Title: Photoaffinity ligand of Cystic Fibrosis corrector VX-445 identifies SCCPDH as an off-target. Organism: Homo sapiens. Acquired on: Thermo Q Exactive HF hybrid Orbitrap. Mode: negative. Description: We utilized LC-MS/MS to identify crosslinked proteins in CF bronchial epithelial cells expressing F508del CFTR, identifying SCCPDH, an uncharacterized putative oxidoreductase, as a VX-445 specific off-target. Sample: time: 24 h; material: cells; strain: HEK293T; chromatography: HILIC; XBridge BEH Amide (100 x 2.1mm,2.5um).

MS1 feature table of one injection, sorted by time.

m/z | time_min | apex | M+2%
116.928 | 17.38 | 6.4e4 | -
91.030 | 17.38 | 3.7e4 | -
112.985 | 17.40 | 2.3e5 | -
89.024 | 17.40 | 2.1e5 | -
190.928 | 17.40 | 6.5e4 | -
95.025 | 17.40 | 3.8e4 | -
90.010 | 17.41 | 6.1e4 | -
106.041 | 17.42 | 1.0e5 | -
104.025 | 17.42 | 4.9e4 | -
78.959 | 17.43 | 9.4e4 | -
90.010 | 17.45 | 6.1e4 | -
146.965 | 17.45 | 8.2e4 | -
134.047 | 17.45 | 6.8e4 | -
116.025 | 17.46 | 2.8e4 | -
95.025 | 17.46 | 3.8e4 | -
132.867 | 17.47 | 1.2e5 | -
104.025 | 17.48 | 4.6e4 | -
146.965 | 17.49 | 7.6e4 | -
91.030 | 17.49 | 3.5e4 | -
95.025 | 17.49 | 4.0e4 | -
90.010 | 17.52 | 6.1e4 | -
190.928 | 17.53 | 6.5e4 | -
164.956 | 17.53 | 3.7e4 | -
191.019 | 17.54 | 6.6e4 | -
109.040 | 17.54 | 4.9e4 | -
146.965 | 17.54 | 7.7e4 | -
104.025 | 17.54 | 4.9e4 | -
78.959 | 17.55 | 9.6e4 | -
174.956 | 17.55 | 2.2e5 | -
132.867 | 17.55 | 1.3e5 | -
134.047 | 17.55 | 7.0e4 | -
112.985 | 17.57 | 2.4e5 | -
95.025 | 17.57 | 4.2e4 | -
146.965 | 17.58 | 7.5e4 | -
116.928 | 17.58 | 7.2e4 | -
190.928 | 17.58 | 6.5e4 | -
106.041 | 17.61 | 9.8e4 | -
146.965 | 17.61 | 7.8e4 | -
90.010 | 17.61 | 6.0e4 | -
146.961 | 17.61 | 2.7e4 | -
78.959 | 17.62 | 9.4e4 | -
106.041 | 17.63 | 1.2e5 | -
107.025 | 17.65 | 6.4e4 | -
109.040 | 17.66 | 5.3e4 | -
121.040 | 17.68 | 3.5e4 | -
132.867 | 17.69 | 1.2e5 | -
106.041 | 17.70 | 7.9e4 | -
190.928 | 17.70 | 6.4e4 | -
121.040 | 17.71 | 3.9e4 | -
191.019 | 17.71 | 6.1e4 | -
89.024 | 17.72 | 2.1e5 | -
116.928 | 17.73 | 5.4e4 | -
190.928 | 17.75 | 6.5e4 | -
112.985 | 17.77 | 2.3e5 | -
106.041 | 17.77 | 8.5e4 | -
78.959 | 17.78 | 9.0e4 | -
116.928 | 17.78 | 6.8e4 | -
78.959 | 17.79 | 9.0e4 | -
90.010 | 17.80 | 6.5e4 | -
190.928 | 17.84 | 6.3e4 | -
174.956 | 17.84 | 2.0e5 | -
109.040 | 17.84 | 4.8e4 | -
146.965 | 17.85 | 8.2e4 | -
112.985 | 17.85 | 2.4e5 | -
191.019 | 17.85 | 5.9e4 | -
112.985 | 17.87 | 2.3e5 | -
90.010 | 17.87 | 6.3e4 | -
90.010 | 17.89 | 6.1e4 | -
91.030 | 17.90 | 3.6e4 | -
132.867 | 17.91 | 1.2e5 | -
121.040 | 17.91 | 4.0e4 | -
112.985 | 17.91 | 2.4e5 | -
89.024 | 17.91 | 2.0e5 | -
107.025 | 17.92 | 6.1e4 | -
132.867 | 17.93 | 1.1e5 | -
146.965 | 17.93 | 7.3e4 | -
174.956 | 17.94 | 2.0e5 | -
190.928 | 17.95 | 6.4e4 | -
104.025 | 17.95 | 4.6e4 | -
132.867 | 18.00 | 1.0e5 | -
90.010 | 18.00 | 6.0e4 | -
78.959 | 18.00 | 8.9e4 | -
78.959 | 18.02 | 8.9e4 | -
146.965 | 18.03 | 8.3e4 | -
96.970 | 18.07 | 2.4e5 | -
112.985 | 18.07 | 2.4e5 | -
190.928 | 18.07 | 6.4e4 | -
95.025 | 18.07 | 3.8e4 | -
94.005 | 18.07 | 2.8e4 | -
146.965 | 18.08 | 7.4e4 | -
116.928 | 18.08 | 6.7e4 | -
96.970 | 18.10 | 2.5e5 | -
89.024 | 18.10 | 2.0e5 | -
78.959 | 18.11 | 9.0e4 | -
91.030 | 18.11 | 3.7e4 | -
162.839 | 18.12 | 3.1e4 | -
132.867 | 18.13 | 1.2e5 | -
89.024 | 18.14 | 2.1e5 | -
134.047 | 18.14 | 6.9e4 | -
90.010 | 18.15 | 6.0e4 | -
